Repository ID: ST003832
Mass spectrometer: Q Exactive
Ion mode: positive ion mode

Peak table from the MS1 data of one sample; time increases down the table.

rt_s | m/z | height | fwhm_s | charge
363 | 615.183 | 1.6e5 | 21 | -
363 | 152.062 | 1.2e5 | 22 | -
363 | 187.108 | 1.0e5 | 30 | -
363 | 444.043 | 9.9e4 | 37 | -
363 | 343.113 | 7.9e4 | 39 | -
364 | 146.060 | 2.4e5 | 24 | -
364 | 560.144 | 1.8e5 | 25 | -
364 | 484.146 | 1.3e5 | 45 | -
364 | 156.029 | 1.3e5 | 28 | -
364 | 276.071 | 1.1e5 | 25 | -
364 | 134.031 | 9.8e4 | 19 | -
364 | 343.063 | 8.1e4 | 16 | -
364 | 157.065 | 7.8e4 | 22 | -
364 | 432.055 | 7.5e4 | 34 | -
364 | 626.176 | 7.3e4 | 18 | -
364 | 358.196 | 7.1e4 | 33 | -
364 | 494.100 | 6.6e4 | 34 | -
364 | 608.169 | 6.3e4 | 16 | -
364 | 352.104 | 6.1e4 | 22 | -
364 | 197.092 | 5.6e4 | 33 | -
364 | 496.110 | 5.2e4 | 12 | -
364 | 583.157 | 5.2e4 | 15 | -
364 | 412.126 | 5.0e4 | 22 | -
364 | 589.176 | 4.9e4 | 25 | -
364 | 206.095 | 4.3e4 | 18 | -
366 | 156.079 | 2.4e5 | 22 | -
366 | 155.075 | 2.2e5 | 24 | -
366 | 566.158 | 2.2e5 | 25 | -
366 | 294.081 | 1.9e5 | 21 | -
366 | 215.066 | 1.9e5 | 30 | -
366 | 156.078 | 1.8e5 | 24 | -
366 | 384.076 | 1.4e5 | 12 | -
366 | 150.065 | 1.3e5 | 22 | -
366 | 312.092 | 1.2e5 | 25 | -
366 | 618.059 | 1.2e5 | 27 | -
366 | 217.118 | 1.1e5 | 39 | -
366 | 221.092 | 1.1e5 | 34 | -
366 | 366.066 | 9.7e4 | 24 | -
366 | 263.087 | 9.2e4 | 18 | -
366 | 150.064 | 8.9e4 | 21 | -
